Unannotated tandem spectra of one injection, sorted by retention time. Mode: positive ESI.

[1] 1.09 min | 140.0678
MZ: [42.0786,42.0334]
h: [22,1000]

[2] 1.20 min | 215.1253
MZ: [215.1242,211.2431,187.1778,187.1100,155.9736,102.1299,102.0905,96.9585,95.0084,94.9958,86.1085,86.0898,86.0593,70.0636]
h: [1000,153,16,198,56,26,259,108,20,98,11,14,309,58]

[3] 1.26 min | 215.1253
MZ: [215.1250,156.9671,133.0874,133.0486,133.0270,130.0394,123.0159,122.9751,122.0753,122.0214,57.9313]
h: [1000,72,12,27,179,36,20,166,6,111,67]

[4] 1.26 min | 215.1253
MZ: [208.2130,92.9801,67.9780,67.9347,56.9730,56.9417]
h: [208,397,93,1000,42,698]

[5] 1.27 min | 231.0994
MZ: [144.0440,143.9946,124.0593,124.0083]
h: [544,892,50,1000]

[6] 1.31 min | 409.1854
MZ: [409.1833,393.2677,284.0391,271.7230,255.0051,240.9969,229.1199,201.1099,199.0157,193.1225,188.2273,187.2267,186.2212,156.0931,152.1138,140.0664,85.0646,57.0689]
h: [1000,30,18,32,15,21,29,16,30,32,25,15,342,37,26,38,45,49]

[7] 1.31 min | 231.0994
MZ: [231.0997,194.8856,186.1503,181.0690,174.9902,172.1293,172.0760,128.9869,97.0064,96.9797,96.9597,95.0207,72.0795,43.0529]
h: [1000,44,216,228,69,17,165,92,24,46,362,319,259,117]

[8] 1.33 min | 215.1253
MZ: [215.1235,114.1253,100.9280,97.9626,79.0878,79.0530]
h: [956,939,55,608,83,1000]

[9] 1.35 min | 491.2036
MZ: [491.2050,359.1519,341.1375,329.1385,323.1258,311.1271,235.0981,205.0850,193.0857,179.0697,175.0737,163.0741,161.0584,151.0746,149.0572,147.0439,137.0590,133.0611]
h: [745,428,817,479,126,484,430,571,154,1000,206,135,285,526,197,148,667,462]

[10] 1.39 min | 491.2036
MZ: [459.1862,359.1506,341.1393,329.1372,327.1209,323.1264,243.1566,235.0963,234.0837,217.0849,205.0865,197.0792,193.0865,179.0705,175.0752,162.0674,137.0589,133.0608]
h: [201,409,736,235,223,242,247,259,201,215,439,210,274,1000,407,310,290,451]

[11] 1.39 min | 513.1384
MZ: [513.1382,495.1789,483.2410,452.1634,420.1465,394.1939,351.1591,313.1473,293.1391,247.1309,245.1107,217.0674,168.0987,166.0843,155.1409,152.0192,134.0653,133.0603]
h: [1000,45,24,55,67,26,59,22,54,55,36,36,66,59,21,19,36,169]

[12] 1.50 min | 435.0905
MZ: [372.2230,322.1165,311.0630,273.1438,268.1401,213.1015,189.1012,187.0861,163.1121,159.0273,155.0071,131.0844,116.0322,109.0275,85.0254,83.0082,69.0690,69.0323]
h: [490,180,273,361,300,157,617,182,397,232,334,603,620,1000,233,553,464,448]

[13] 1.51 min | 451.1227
MZ: [347.1388,286.2167,285.1100,231.0731,202.0623,179.9504,171.1185,169.0459,168.1014,166.0808,145.0670,120.0796,112.9997,87.0531,84.0445,67.0549,57.0690,41.0373]
h: [195,277,354,276,277,201,194,192,1000,278,249,195,279,196,243,284,219,300]

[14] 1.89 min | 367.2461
MZ: [234.0814,200.1758,200.1630,200.1075,167.0869,107.1312,107.0845,105.0922,105.0711,98.9750,97.0131,87.0980,79.0527,71.0490,58.0659,55.0520]
h: [400,36,90,969,543,46,961,66,755,521,173,961,616,222,1000,112]

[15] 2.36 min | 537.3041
MZ: [537.3064,504.3745,448.0576,428.1906,383.9268,369.1418,314.7958,301.1988,296.0988,259.2453,217.0639,203.0507,185.0702,185.0408,175.9330,173.0585,126.0522,83.0480]
h: [1000,36,12,12,38,27,119,75,64,13,61,113,12,122,13,77,116,54]

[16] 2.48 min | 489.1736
MZ: [489.1721,421.6506,389.1194,387.2266,361.1246,349.1295,313.1096,309.2041,291.1213,257.1911,236.0052,229.1438,199.0551,153.1108,153.0509,145.0580,131.0699,83.0496]
h: [1000,10,111,13,23,12,17,30,132,49,19,27,69,13,334,32,18,36]

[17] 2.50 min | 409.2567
MZ: [409.2538,391.2467,369.1541,368.1544,357.1065,324.1645,323.1580,321.1667,297.1675,296.1691,281.1659,281.1351,280.2241,280.1642,279.1569,186.2215,183.0630,169.0468]
h: [418,77,64,344,30,72,26,123,43,40,53,42,27,1000,53,186,45,99]

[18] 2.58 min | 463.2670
MZ: [274.0403,189.0447,173.0929,161.0952,155.1187,155.0827,95.0864,71.0844,57.0697,43.0548]
h: [454,110,336,853,52,479,53,812,634,1000]

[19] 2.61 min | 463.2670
MZ: [416.1559,371.1823,371.0911,214.1281,214.0931,189.1112,189.0934,169.1032,147.0795,144.0898,139.0618,128.1043,128.0878,128.0620,43.0168]
h: [317,81,1000,42,395,134,632,200,756,153,204,69,140,834,371]

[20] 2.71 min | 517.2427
MZ: [355.1512,327.1565,267.1335,267.0985,250.0922,249.1686,249.0889,239.1042,179.0830,158.1042,157.1628,157.1009,111.0951,111.0413,111.0047,83.0101]
h: [159,178,39,80,40,35,1000,32,496,21,23,608,36,991,127,364]

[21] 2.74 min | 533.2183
MZ: [533.2150,473.1839,431.1476,371.1258,344.1318,343.2209,343.1320,284.0768,283.1079,283.0732,265.0613,255.0999,255.0737,215.0591,195.0772,195.0561,157.1001,127.0146]
h: [884,27,113,269,53,32,1000,28,174,246,338,46,69,45,156,75,57,67]

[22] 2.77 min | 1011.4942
MZ: [415.1722,355.1493,327.1562,267.1348,267.0984,249.1669,249.0882,239.1029,179.1335,179.0827,158.1038,157.1004,111.0943,111.0412,111.0047,83.0097]
h: [46,129,586,133,226,26,959,84,27,657,26,349,35,1000,72,351]

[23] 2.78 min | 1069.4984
MZ: [576.2495,575.2462,515.2250,475.1935,415.1721,399.1413,371.1823,327.1557,317.0995,299.0881,277.1083,267.0983,255.0993,249.0884,179.0829,157.1014,111.0411,83.0098]
h: [52,1000,220,94,249,40,57,172,77,90,68,33,51,187,130,83,119,60]

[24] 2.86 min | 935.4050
MZ: [935.4019,530.2428,529.3558,529.2401,429.1512,427.1707,367.1499,339.1575,279.1336,267.1002,249.0873,123.0409]
h: [138,37,24,1000,143,21,52,147,33,21,33,46]

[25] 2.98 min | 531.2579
MZ: [369.1664,341.1716,281.1520,267.0997,249.0887,239.1033,180.0860,179.1387,179.0834,158.1045,157.1009,137.0607,136.0611,125.1111,125.0569,111.0048,83.0491,83.0101]
h: [52,158,34,81,734,37,31,20,511,43,490,37,35,22,1000,83,39,215]

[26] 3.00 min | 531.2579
MZ: [369.1665,341.1715,281.1505,267.0988,250.0942,249.0884,245.1154,239.1035,179.0826,157.1009,142.0766,125.1117,125.0575,111.0044,83.0100]
h: [129,207,56,115,29,944,24,40,453,589,27,34,1000,91,387]

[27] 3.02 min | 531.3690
MZ: [369.1678,341.1720,281.1510,267.0989,250.0923,249.1675,249.0886,239.1044,223.1098,179.0830,157.1011,125.1137,125.0574,111.0045,83.0467,83.0097]
h: [90,166,69,108,44,27,898,45,22,363,467,35,1000,84,22,317]

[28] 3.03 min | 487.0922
MZ: [487.0908,401.7534,324.8820,321.0260,317.2319,286.0490,257.1640,251.2233,226.9769,209.0341,193.2440,146.0587,140.9842,133.0944,133.0633,127.0578,108.0588,104.9917]
h: [1000,217,145,342,365,346,161,81,614,161,46,361,459,85,999,44,38,542]

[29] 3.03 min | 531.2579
MZ: [429.1863,369.1657,341.1729,281.1517,267.0969,250.0922,249.0888,239.1052,179.0829,158.1045,157.1011,136.0595,126.0599,125.0571,111.0046,83.0097]
h: [22,74,204,59,45,24,913,21,491,24,392,29,24,1000,88,323]

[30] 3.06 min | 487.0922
MZ: [259.0970,173.0944,173.0464,158.0598,143.0719,103.0538,76.1020,76.0907,76.0778,76.0469]
h: [134,41,479,87,485,932,22,76,93,1000]

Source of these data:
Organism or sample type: Thapsia garganica
Preparation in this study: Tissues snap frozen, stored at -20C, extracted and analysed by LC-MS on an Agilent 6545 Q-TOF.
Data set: Thapsia Chemical Defense
Accession: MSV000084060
